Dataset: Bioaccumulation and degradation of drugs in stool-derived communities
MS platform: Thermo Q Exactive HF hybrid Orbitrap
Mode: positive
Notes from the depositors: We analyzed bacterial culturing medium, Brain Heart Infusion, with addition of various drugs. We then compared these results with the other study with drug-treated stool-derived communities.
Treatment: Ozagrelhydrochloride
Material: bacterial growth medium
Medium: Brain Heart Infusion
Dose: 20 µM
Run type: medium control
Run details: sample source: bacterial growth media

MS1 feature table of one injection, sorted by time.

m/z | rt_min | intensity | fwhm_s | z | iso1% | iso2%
599.8566 | 2.83 | 7.4e5 | 2 | - | - | -
85.0288 | 2.83 | 6.7e5 | 2 | - | - | -
417.1982 | 2.83 | 6.1e5 | 4 | - | - | -
70.0292 | 2.83 | 5.8e5 | 4 | - | - | -
377.2217 | 2.83 | 5.4e5 | 2 | - | - | -
446.2979 | 2.83 | 5.1e5 | 6 | - | - | -
243.1702 | 2.83 | 4.9e5 | 2 | - | - | -
264.1080 | 2.83 | 4.4e5 | 9 | - | - | -
359.2401 | 2.83 | 4.6e6 | 4 | 1 | 15 | -
188.1757 | 2.83 | 4.5e6 | 2 | - | - | -
238.1549 | 2.83 | 3.4e6 | 2 | - | - | -
282.1183 | 2.83 | 3.1e6 | 4 | - | - | -
283.6501 | 2.83 | 2.4e6 | 2 | - | - | -
566.2932 | 2.83 | 2.3e6 | 3 | 1 | 34 | -
275.1252 | 2.83 | 1.6e6 | 3 | - | - | -
379.2088 | 2.83 | 1.5e6 | 2 | - | - | -
373.2558 | 2.83 | 1.4e6 | 3 | 1 | 29 | -
402.2711 | 2.83 | 1.3e6 | 3 | - | - | -
419.1770 | 2.83 | 1.3e6 | 2 | - | - | -
408.2343 | 2.83 | 1.2e6 | 2 | - | - | -
289.1506 | 2.83 | 1.0e6 | 5 | - | - | -
354.2137 | 2.83 | 9.6e5 | 2 | - | - | -
365.2183 | 2.83 | 9.5e5 | 3 | - | - | -
228.1707 | 2.83 | 9.3e5 | 3 | - | - | -
371.2404 | 2.83 | 8.4e5 | 2 | - | - | -
264.1687 | 2.83 | 6.3e5 | 3 | - | - | -
458.2972 | 2.83 | 6.0e5 | 5 | - | - | -
388.2191 | 2.83 | 5.5e5 | 2 | - | - | -
422.2397 | 2.83 | 5.2e5 | 2 | - | - | -
287.1714 | 2.83 | 4.7e5 | 2 | - | - | -
404.2320 | 2.83 | 4.3e5 | 3 | - | - | -
272.1240 | 2.83 | 4.3e5 | 2 | - | - | -
113.0711 | 2.83 | 4.1e5 | 2 | - | - | -
301.1506 | 2.84 | 3.4e6 | 2 | - | - | -
204.0978 | 2.84 | 2.7e6 | 2 | - | - | -
131.1292 | 2.84 | 2.3e6 | 2 | - | - | -
458.2243 | 2.84 | 2.0e6 | 3 | - | - | -
364.1534 | 2.84 | 1.8e6 | 2 | - | - | -
198.0526 | 2.84 | 1.4e6 | 2 | - | - | -
415.1936 | 2.84 | 1.3e6 | 2 | 1 | 21 | -
447.2272 | 2.84 | 1.3e6 | 2 | 2 | 43 | -
359.1922 | 2.84 | 1.2e6 | 2 | - | - | -
218.1863 | 2.84 | 1.1e6 | 2 | - | - | -
254.1500 | 2.84 | 6.9e5 | 2 | - | - | -
360.2241 | 2.84 | 5.6e5 | 3 | - | - | -
99.3034 | 2.84 | 5.5e5 | 2 | - | - | -
429.2896 | 2.84 | 4.5e5 | 3 | - | - | -
99.3054 | 2.84 | 3.7e5 | 2 | - | - | -
182.9851 | 2.84 | 3.6e5 | 8 | - | - | -
326.1823 | 2.85 | 4.2e6 | 2 | 1 | 16 | -
454.3024 | 2.85 | 2.5e6 | 3 | 1 | 26 | -
274.2124 | 2.85 | 2.3e6 | 2 | - | - | -
227.6548 | 2.85 | 1.6e6 | 4 | - | - | -
212.1393 | 2.85 | 1.5e6 | 2 | - | - | -
511.2505 | 2.85 | 1.4e6 | 3 | - | - | -
533.2670 | 2.85 | 7.3e5 | 2 | 2 | 58 | -
649.8632 | 2.85 | 6.0e5 | 2 | - | - | -
374.2034 | 2.85 | 5.9e5 | 4 | - | - | -
395.7444 | 2.85 | 4.8e5 | 2 | - | - | -
172.1205 | 2.85 | 4.6e5 | 4 | - | - | -
114.0664 | 2.85 | 3.6e5 | 7 | - | - | -
552.2301 | 2.85 | 3.8e6 | 2 | 1 | 29 | -
170.0924 | 2.85 | 3.6e6 | 3 | - | - | -
290.1346 | 2.85 | 3.3e6 | 3 | 1 | 15 | -
341.2183 | 2.85 | 2.4e6 | 3 | 1 | 18 | -
713.4193 | 2.85 | 2.2e6 | 3 | 1 | 36 | -
315.1661 | 2.85 | 2.1e6 | 2 | - | - | -
723.3642 | 2.85 | 2.0e6 | 3 | 3 | 136 | -
213.1709 | 2.85 | 1.4e6 | 2 | - | - | -
403.2300 | 2.85 | 1.4e6 | 9 | - | - | -
343.2341 | 2.85 | 1.2e6 | 4 | - | - | -
278.1348 | 2.85 | 1.2e6 | 4 | - | - | -
211.1077 | 2.85 | 1.2e6 | 2 | - | - | -
679.6840 | 2.85 | 8.3e5 | 3 | 3 | 127 | -
164.1288 | 2.85 | 8.2e5 | 2 | - | - | -
385.2194 | 2.85 | 5.3e5 | 2 | - | - | -
427.2301 | 2.85 | 5.0e5 | 5 | - | - | -
137.6099 | 2.85 | 4.6e5 | 2 | - | - | -
173.0210 | 2.85 | 4.4e5 | 2 | - | - | -
582.2885 | 2.85 | 4.2e5 | 2 | - | - | -
260.1607 | 2.85 | 4.1e5 | 3 | - | - | -
334.1608 | 2.86 | 4.1e6 | 2 | 1 | 13 | -
644.3072 | 2.86 | 3.5e6 | 2 | 1 | 34 | -
502.2986 | 2.86 | 1.4e6 | 2 | - | - | -
319.1499 | 2.86 | 1.2e6 | 2 | - | - | -
519.2929 | 2.86 | 1.2e6 | 2 | 1 | 29 | -
351.2027 | 2.86 | 9.4e5 | 4 | - | - | -
428.2139 | 2.86 | 9.2e5 | 3 | - | - | -
131.3327 | 2.86 | 6.2e5 | 3 | - | - | -
434.2246 | 2.86 | 6.0e5 | 3 | - | - | -
157.1336 | 2.86 | 5.8e5 | 2 | - | - | -
268.1655 | 2.86 | 4.7e5 | 4 | - | - | -
131.3358 | 2.86 | 4.2e5 | 3 | - | - | -
202.1227 | 2.86 | 3.6e5 | 8 | - | - | -
252.1077 | 2.87 | 3.7e6 | 5 | 1 | 14 | -
442.7475 | 2.87 | 2.4e6 | 2 | 2 | 53 | -
234.0972 | 2.87 | 2.3e6 | 4 | - | - | -
443.2180 | 2.87 | 2.0e6 | 2 | 2 | 43 | -
387.1872 | 2.87 | 2.0e6 | 2 | - | - | -
463.2036 | 2.87 | 1.8e6 | 3 | 1 | 23 | 48
348.0703 | 2.87 | 1.6e6 | 2 | - | - | -
450.2571 | 2.87 | 1.1e6 | 3 | - | - | -
358.1720 | 2.87 | 9.0e5 | 4 | - | - | -
409.2442 | 2.87 | 7.6e5 | 2 | - | - | -
287.1171 | 2.87 | 7.2e5 | 2 | - | - | -
507.2697 | 2.87 | 6.7e5 | 3 | - | - | -
214.6344 | 2.87 | 6.2e5 | 3 | - | - | -
596.3768 | 2.87 | 5.6e5 | 3 | - | - | -
369.7289 | 2.87 | 5.6e5 | 2 | - | - | -
529.3340 | 2.87 | 5.3e5 | 2 | - | - | -
757.3744 | 2.87 | 5.3e5 | 2 | - | - | -
405.7815 | 2.87 | 4.4e5 | 2 | - | - | -
669.3568 | 2.87 | 4.2e5 | 2 | - | - | -
423.2233 | 2.87 | 3.8e5 | 3 | - | - | -
405.1980 | 2.87 | 4.4e6 | 2 | 1 | 18 | -
416.2139 | 2.87 | 3.3e6 | 2 | 1 | 20 | -
661.3308 | 2.87 | 3.0e6 | 3 | 3 | 123 | -
600.2987 | 2.87 | 2.7e6 | 2 | 1 | 36 | -
428.2616 | 2.87 | 2.5e6 | 2 | 1 | 23 | -
418.2659 | 2.87 | 2.2e6 | 2 | 1 | 17 | -
365.1054 | 2.87 | 1.6e6 | 2 | - | - | -
187.1259 | 2.87 | 1.6e6 | 2 | - | - | -
724.3147 | 2.87 | 1.3e6 | 2 | 1 | 46 | -
384.1876 | 2.87 | 1.2e6 | 3 | - | - | -
198.0873 | 2.87 | 1.1e6 | 3 | - | - | -
267.1010 | 2.87 | 1.1e6 | 3 | - | - | -
559.2724 | 2.87 | 1.1e6 | 2 | - | - | -
409.2202 | 2.87 | 1.1e6 | 4 | - | - | -
403.1822 | 2.87 | 9.4e5 | 3 | - | - | -
300.1664 | 2.87 | 9.1e5 | 2 | - | - | -
174.1600 | 2.87 | 8.9e5 | 3 | - | - | -
485.2349 | 2.87 | 7.9e5 | 2 | - | - | -
352.7267 | 2.87 | 7.5e5 | 2 | - | - | -
318.1295 | 2.87 | 7.1e5 | 4 | - | - | -
288.2277 | 2.87 | 6.6e5 | 2 | - | - | -
432.2819 | 2.87 | 6.0e5 | 4 | - | - | -
373.1832 | 2.87 | 5.9e5 | 2 | - | - | -
372.1877 | 2.87 | 5.8e5 | 6 | - | - | -
421.1928 | 2.87 | 5.6e5 | 2 | - | - | -
318.2024 | 2.87 | 5.6e5 | 3 | - | - | -
325.1128 | 2.87 | 5.0e5 | 2 | - | - | -
272.1967 | 2.87 | 4.8e5 | 4 | - | - | -
390.1773 | 2.87 | 4.3e5 | 2 | - | - | -
223.0746 | 2.87 | 4.1e5 | 3 | - | - | -
377.1980 | 2.87 | 4.1e5 | 3 | - | - | -
326.1451 | 2.87 | 3.9e5 | 5 | - | - | -
452.2499 | 2.87 | 3.4e5 | 2 | - | - | -
369.2497 | 2.88 | 4.4e6 | 2 | 1 | 18 | -
357.2496 | 2.88 | 4.4e6 | 2 | 1 | 15 | -
414.2712 | 2.88 | 4.1e6 | 2 | 1 | 21 | -
443.7426 | 2.88 | 3.8e6 | 2 | 2 | 45 | -
375.2234 | 2.88 | 3.6e6 | 3 | 1 | 19 | -
375.2352 | 2.88 | 3.6e6 | 3 | 1 | 14 | -
373.2445 | 2.88 | 3.5e6 | 2 | - | - | -
185.1284 | 2.88 | 3.3e6 | 3 | 2 | 20 | -
294.1672 | 2.88 | 2.6e6 | 2 | - | - | -
400.2553 | 2.88 | 1.7e6 | 2 | - | - | -
398.2035 | 2.88 | 1.5e6 | 2 | 1 | 25 | -
111.5591 | 2.88 | 1.4e6 | 2 | - | - | -
444.2812 | 2.88 | 1.3e6 | 4 | - | - | -
435.2082 | 2.88 | 1.3e6 | 2 | - | - | -
589.2828 | 2.88 | 1.2e6 | 2 | - | - | -
383.2037 | 2.88 | 1.1e6 | 4 | - | - | -
381.2132 | 2.88 | 1.1e6 | 3 | - | - | -
111.5615 | 2.88 | 8.9e5 | 2 | - | - | -
626.3870 | 2.88 | 7.6e5 | 2 | - | - | -
313.6971 | 2.88 | 7.6e5 | 2 | - | - | -
422.7353 | 2.88 | 7.4e5 | 2 | - | - | -
488.2829 | 2.88 | 6.9e5 | 2 | - | - | -
325.0430 | 2.88 | 6.8e5 | 2 | - | - | -
474.2672 | 2.88 | 6.2e5 | 5 | - | - | -
250.1655 | 2.88 | 5.9e5 | 3 | - | - | -
318.6768 | 2.88 | 5.3e5 | 2 | - | - | -
515.3187 | 2.88 | 5.0e5 | 2 | - | - | -
474.2917 | 2.88 | 4.8e5 | 4 | - | - | -
278.6763 | 2.88 | 4.7e5 | 2 | - | - | -
486.2917 | 2.88 | 4.5e5 | 2 | - | - | -
402.1981 | 2.88 | 4.3e5 | 6 | - | - | -
260.1434 | 2.88 | 4.3e5 | 4 | - | - | -
179.1284 | 2.89 | 3.5e6 | 2 | 2 | 20 | -
549.3031 | 2.89 | 3.2e6 | 2 | 1 | 29 | -
402.2461 | 2.89 | 2.4e6 | 3 | 1 | 24 | -
360.6873 | 2.89 | 2.3e6 | 3 | 2 | 39 | -
416.2615 | 2.89 | 1.5e6 | 3 | - | - | -
425.7244 | 2.89 | 1.4e6 | 2 | 2 | 55 | -
460.2758 | 2.89 | 8.8e5 | 2 | - | - | -
521.2770 | 2.89 | 8.7e5 | 2 | 2 | 51 | -
489.2305 | 2.89 | 7.6e5 | 4 | - | - | -
68.5460 | 2.89 | 5.8e5 | 2 | - | - | -
224.1393 | 2.89 | 5.8e5 | 3 | - | - | -
61.5446 | 2.89 | 5.5e5 | 2 | - | - | -
224.6229 | 2.89 | 5.3e5 | 2 | - | - | -
349.1903 | 2.89 | 5.2e5 | 2 | - | - | -
612.3721 | 2.89 | 5.2e5 | 3 | - | - | -
499.2987 | 2.89 | 4.9e5 | 3 | - | - | -
547.2914 | 2.89 | 4.4e5 | 2 | - | - | -
61.5456 | 2.89 | 4.3e5 | 3 | - | - | -
68.5472 | 2.89 | 4.0e5 | 2 | - | - | -
679.3524 | 2.89 | 3.8e6 | 2 | 1 | 38 | -
331.2088 | 2.89 | 3.6e6 | 2 | 1 | 12 | -
180.0866 | 2.89 | 2.4e6 | 2 | - | - | -
422.2502 | 2.89 | 1.9e6 | 3 | 1 | 24 | -
345.1767 | 2.89 | 1.7e6 | 3 | - | - | -
374.2397 | 2.89 | 1.6e6 | 7 | - | - | -
312.1668 | 2.89 | 1.5e6 | 2 | - | - | -
388.2554 | 2.89 | 1.3e6 | 6 | - | - | -
462.2195 | 2.89 | 1.1e6 | 3 | 1 | 28 | -
476.1614 | 2.89 | 1.0e6 | 1 | - | - | -
546.2396 | 2.89 | 1.0e6 | 2 | 1 | 35 | -
617.6509 | 2.89 | 1.0e6 | 3 | 3 | 114 | -
413.7626 | 2.89 | 9.8e5 | 2 | - | - | -
412.2188 | 2.89 | 9.4e5 | 2 | - | - | -
225.1234 | 2.89 | 9.3e5 | 2 | - | - | -
147.5872 | 2.89 | 8.3e5 | 3 | - | - | -
764.3646 | 2.89 | 6.3e5 | 2 | - | - | -
257.1608 | 2.89 | 6.0e5 | 3 | - | - | -
386.2035 | 2.89 | 5.7e5 | 2 | - | - | -
621.8191 | 2.89 | 5.2e5 | 2 | 2 | 63 | -
295.0959 | 2.89 | 5.0e5 | 2 | - | - | -
247.1783 | 2.89 | 4.1e5 | 2 | - | - | -
205.0819 | 2.90 | 4.5e6 | 4 | 1 | 8 | -
338.1822 | 2.90 | 3.6e6 | 2 | 1 | 18 | -
163.0714 | 2.90 | 3.4e6 | 2 | - | - | -
382.6859 | 2.90 | 2.5e6 | 2 | 2 | 40 | -
348.1402 | 2.90 | 2.0e6 | 2 | - | - | -
201.0870 | 2.90 | 2.0e6 | 2 | - | - | -
275.1551 | 2.90 | 1.9e6 | 2 | - | - | -
631.2753 | 2.90 | 1.6e6 | 2 | 1 | 24 | -
368.6973 | 2.90 | 1.2e6 | 2 | - | - | -
545.2557 | 2.90 | 1.0e6 | 2 | - | - | -
406.1820 | 2.90 | 8.8e5 | 2 | - | - | -
504.2487 | 2.90 | 8.7e5 | 2 | - | - | -
489.2761 | 2.90 | 8.3e5 | 2 | - | - | -
455.2250 | 2.90 | 8.2e5 | 4 | - | - | -
802.4453 | 2.90 | 7.6e5 | 2 | - | - | -
188.1392 | 2.90 | 7.5e5 | 2 | - | - | -
187.0713 | 2.90 | 7.1e5 | 3 | - | - | -
275.1351 | 2.90 | 6.0e5 | 3 | - | - | -
323.1448 | 2.90 | 5.9e5 | 4 | - | - | -
401.1781 | 2.90 | 5.7e5 | 3 | - | - | -
265.1946 | 2.90 | 5.6e5 | 4 | - | - | -
350.1557 | 2.90 | 5.4e5 | 2 | - | - | -
263.6346 | 2.90 | 4.9e5 | 2 | - | - | -
725.3601 | 2.90 | 4.8e5 | 2 | - | - | -
581.8149 | 2.90 | 4.6e5 | 2 | - | - | -
363.2005 | 2.90 | 4.3e5 | 2 | - | - | -
240.0970 | 2.90 | 4.3e5 | 3 | - | - | -
134.0726 | 2.90 | 3.7e5 | 2 | - | - | -
448.2771 | 2.90 | 3.4e5 | 4 | - | - | -
135.0482 | 2.91 | 3.7e6 | 2 | - | - | -
646.6615 | 2.91 | 3.4e6 | 2 | 3 | 99 | -
328.1060 | 2.91 | 3.3e6 | 2 | - | - | -
259.1399 | 2.91 | 3.0e6 | 4 | - | - | -
373.1717 | 2.91 | 2.8e6 | 2 | 1 | 16 | -
74.0241 | 2.91 | 2.1e6 | 2 | - | - | -
405.7112 | 2.91 | 1.1e6 | 3 | 2 | 38 | -
485.7716 | 2.91 | 1.0e6 | 2 | 2 | 47 | -
306.1295 | 2.91 | 9.2e5 | 4 | - | - | -
304.6514 | 2.91 | 7.7e5 | 2 | - | - | -
136.0490 | 2.91 | 7.6e5 | 2 | - | - | -
523.2248 | 2.91 | 6.7e5 | 2 | - | - | -
546.2880 | 2.91 | 5.7e5 | 3 | - | - | -
522.2662 | 2.91 | 5.6e5 | 3 | - | - | -
556.2989 | 2.91 | 5.5e5 | 2 | - | - | -
729.0298 | 2.91 | 5.5e5 | 2 | - | - | -
339.1401 | 2.91 | 5.2e5 | 3 | - | - | -
134.0159 | 2.91 | 4.8e5 | 2 | - | - | -
336.6913 | 2.91 | 4.7e5 | 2 | - | - | -
449.1877 | 2.91 | 4.2e5 | 3 | - | - | -
418.1930 | 2.91 | 4.0e5 | 5 | - | - | -
383.1662 | 2.91 | 4.0e5 | 2 | - | - | -
306.6894 | 2.91 | 3.9e5 | 2 | - | - | -
157.1084 | 2.91 | 4.3e6 | 2 | 2 | 14 | -
310.1761 | 2.91 | 4.0e6 | 2 | 1 | 14 | -
178.0710 | 2.91 | 3.6e6 | 2 | - | - | -
282.1184 | 2.91 | 3.3e6 | 2 | - | - | -
324.0592 | 2.91 | 3.1e6 | 2 | - | - | -
204.0979 | 2.91 | 2.4e6 | 2 | - | - | -
192.0866 | 2.91 | 1.8e6 | 2 | - | - | -
220.0816 | 2.91 | 1.8e6 | 2 | - | - | -
561.2515 | 2.91 | 1.2e6 | 3 | - | - | -
112.0508 | 2.91 | 1.2e6 | 2 | - | - | -
292.1027 | 2.91 | 8.7e5 | 2 | - | - | -
208.0815 | 2.91 | 7.4e5 | 2 | - | - | -
222.0972 | 2.91 | 7.3e5 | 2 | - | - | -
411.1612 | 2.91 | 6.5e5 | 2 | - | - | -
886.4145 | 2.91 | 5.0e5 | 2 | - | - | -
388.1826 | 2.91 | 4.7e5 | 3 | - | - | -
390.9203 | 2.91 | 4.2e5 | 2 | - | - | -
666.6629 | 2.91 | 3.9e5 | 2 | 3 | 107 | -
132.0656 | 2.91 | 3.7e5 | 2 | - | - | -
392.1662 | 2.91 | 3.7e5 | 2 | - | - | -
353.2112 | 2.91 | 3.6e5 | 2 | - | - | -
235.0925 | 2.92 | 4.6e6 | 2 | 1 | 7 | -
295.1136 | 2.92 | 4.1e6 | 3 | 1 | 8 | -
305.1455 | 2.92 | 3.2e6 | 2 | 1 | 11 | -
133.5843 | 2.92 | 2.3e6 | 2 | - | - | -
250.0922 | 2.92 | 2.3e6 | 2 | - | - | -
262.1034 | 2.92 | 2.2e6 | 2 | - | - | -
161.1285 | 2.92 | 1.8e6 | 2 | - | - | -
274.1034 | 2.92 | 1.5e6 | 4 | - | - | -
259.0925 | 2.92 | 1.4e6 | 2 | - | - | -
231.0976 | 2.92 | 1.3e6 | 4 | - | - | -
238.0921 | 2.92 | 1.2e6 | 2 | - | - | -
408.2092 | 2.92 | 1.0e6 | 2 | - | - | -
309.1292 | 2.92 | 1.0e6 | 2 | - | - | -
381.7108 | 2.92 | 8.7e5 | 2 | - | - | -
253.0853 | 2.92 | 8.6e5 | 2 | - | - | -
378.1507 | 2.92 | 8.1e5 | 2 | - | - | -
249.1451 | 2.92 | 8.1e5 | 2 | - | - | -
344.2001 | 2.92 | 7.7e5 | 2 | - | - | -
324.1839 | 2.92 | 7.7e5 | 2 | - | - | -
264.1191 | 2.92 | 7.0e5 | 2 | - | - | -
279.1187 | 2.92 | 6.8e5 | 2 | - | - | -
555.2049 | 2.92 | 6.5e5 | 2 | - | - | -
347.1560 | 2.92 | 6.3e5 | 5 | - | - | -
389.2150 | 2.92 | 5.3e5 | 6 | - | - | -
277.6561 | 2.92 | 5.1e5 | 2 | - | - | -
317.1456 | 2.92 | 4.8e5 | 6 | - | - | -
590.2973 | 2.92 | 4.7e5 | 2 | - | - | -
197.0922 | 2.92 | 3.9e5 | 2 | - | - | -
381.1507 | 2.92 | 3.8e5 | 2 | - | - | -
700.3264 | 2.92 | 3.6e5 | 3 | - | - | -
276.1191 | 2.93 | 4.7e6 | 2 | 1 | 9 | -
143.1054 | 2.93 | 3.8e6 | 2 | - | - | -
253.1296 | 2.93 | 3.7e6 | 2 | 1 | 13 | -
303.2027 | 2.93 | 3.2e6 | 4 | 1 | 13 | -
136.5896 | 2.93 | 2.9e6 | 2 | - | - | -
285.2034 | 2.93 | 2.3e6 | 2 | - | - | -
646.3232 | 2.93 | 1.5e6 | 3 | - | - | -
313.1745 | 2.93 | 1.1e6 | 2 | - | - | -
404.2504 | 2.93 | 9.1e5 | 4 | - | - | -
435.1722 | 2.93 | 8.2e5 | 2 | - | - | -
334.1797 | 2.93 | 8.1e5 | 2 | - | - | -
436.2409 | 2.93 | 6.3e5 | 2 | - | - | -
389.1667 | 2.93 | 5.8e5 | 2 | - | - | -
353.1558 | 2.93 | 5.3e5 | 2 | - | - | -
440.2385 | 2.93 | 5.3e5 | 3 | - | - | -
171.1128 | 2.93 | 4.5e5 | 2 | - | - | -
342.1775 | 2.93 | 4.1e5 | 6 | - | - | -
460.2517 | 2.93 | 4.0e5 | 5 | - | - | -
234.1084 | 2.93 | 3.2e6 | 4 | 1 | 8 | -
364.0654 | 2.93 | 3.0e6 | 2 | - | - | -
476.1990 | 2.93 | 3.0e6 | 2 | 1 | 25 | -
361.2196 | 2.93 | 1.4e6 | 2 | - | - | -
589.3100 | 2.93 | 1.0e6 | 2 | 2 | 64 | -
361.2080 | 2.93 | 9.7e5 | 3 | - | - | -
251.1917 | 2.93 | 8.5e5 | 2 | - | - | -
152.0567 | 2.93 | 8.1e5 | 2 | - | - | -
93.0451 | 2.93 | 7.9e5 | 2 | - | - | -
446.7353 | 2.93 | 5.7e5 | 2 | - | - | -
380.2028 | 2.93 | 4.9e5 | 2 | - | - | -
435.2403 | 2.93 | 4.7e5 | 2 | - | - | -
432.2577 | 2.93 | 3.7e5 | 4 | - | - | -
272.1718 | 2.94 | 4.3e6 | 4 | 1 | 11 | -
157.0743 | 2.94 | 3.3e6 | 2 | - | - | -
446.2607 | 2.94 | 3.0e6 | 2 | 1 | 23 | -
261.1193 | 2.94 | 1.3e6 | 2 | - | - | -
193.0819 | 2.94 | 1.1e6 | 2 | - | - | -
695.6739 | 2.94 | 9.9e5 | 3 | 3 | 126 | -
95.0607 | 2.94 | 9.8e5 | 3 | - | - | -
83.0608 | 2.94 | 9.4e5 | 2 | - | - | -
290.2076 | 2.94 | 8.5e5 | 3 | - | - | -
395.2036 | 2.94 | 5.3e5 | 2 | - | - | -
675.3304 | 2.95 | 2.2e6 | 2 | - | - | -
257.1973 | 2.95 | 1.8e6 | 2 | - | - | -
260.1718 | 2.95 | 1.4e6 | 2 | - | - | -
675.2835 | 2.95 | 1.3e6 | 2 | - | - | -
252.1344 | 2.95 | 1.2e6 | 2 | - | - | -
414.2459 | 2.95 | 9.7e5 | 4 | - | - | -
408.2342 | 2.95 | 8.7e5 | 5 | - | - | -
275.1788 | 2.95 | 7.5e5 | 2 | - | - | -
533.2928 | 2.95 | 6.9e5 | 2 | - | - | -
265.2388 | 2.95 | 6.6e5 | 5 | - | - | -
388.2306 | 2.95 | 6.2e5 | 5 | - | - | -
272.1896 | 2.95 | 6.0e5 | 2 | - | - | -
158.0925 | 2.95 | 3.5e6 | 2 | - | - | -
457.2769 | 2.95 | 2.7e6 | 2 | 1 | 27 | -
336.1400 | 2.95 | 1.7e6 | 2 | - | - | -
400.2305 | 2.95 | 1.7e6 | 2 | - | - | -
317.1930 | 2.95 | 1.7e6 | 3 | - | - | -
315.2029 | 2.95 | 1.4e6 | 4 | - | - | -
582.3017 | 2.95 | 1.2e6 | 3 | 2 | 67 | -
174.4706 | 2.95 | 1.2e6 | 3 | - | - | -
181.1565 | 2.95 | 1.0e6 | 2 | - | - | -
315.7128 | 2.95 | 1.0e6 | 2 | - | - | -
572.3407 | 2.95 | 6.3e5 | 3 | - | - | -
476.2719 | 2.95 | 5.9e5 | 5 | - | - | -
108.0559 | 2.95 | 5.0e5 | 4 | - | - | -
144.1019 | 2.95 | 3.9e5 | 12 | - | - | -
232.1658 | 2.95 | 3.7e5 | 3 | - | - | -
263.0874 | 2.96 | 2.2e6 | 2 | - | - | -
577.2465 | 2.96 | 1.8e6 | 2 | - | - | -
101.1076 | 2.96 | 1.2e6 | 2 | - | - | -
112.0758 | 2.96 | 1.1e6 | 2 | - | - | -
322.7080 | 2.96 | 1.1e6 | 3 | - | - | -
112.0872 | 2.96 | 1.0e6 | 4 | - | - | -
174.1350 | 2.96 | 1.0e6 | 2 | - | - | -
438.7364 | 2.96 | 8.6e5 | 3 | - | - | -
432.2441 | 2.96 | 8.6e5 | 6 | - | - | -
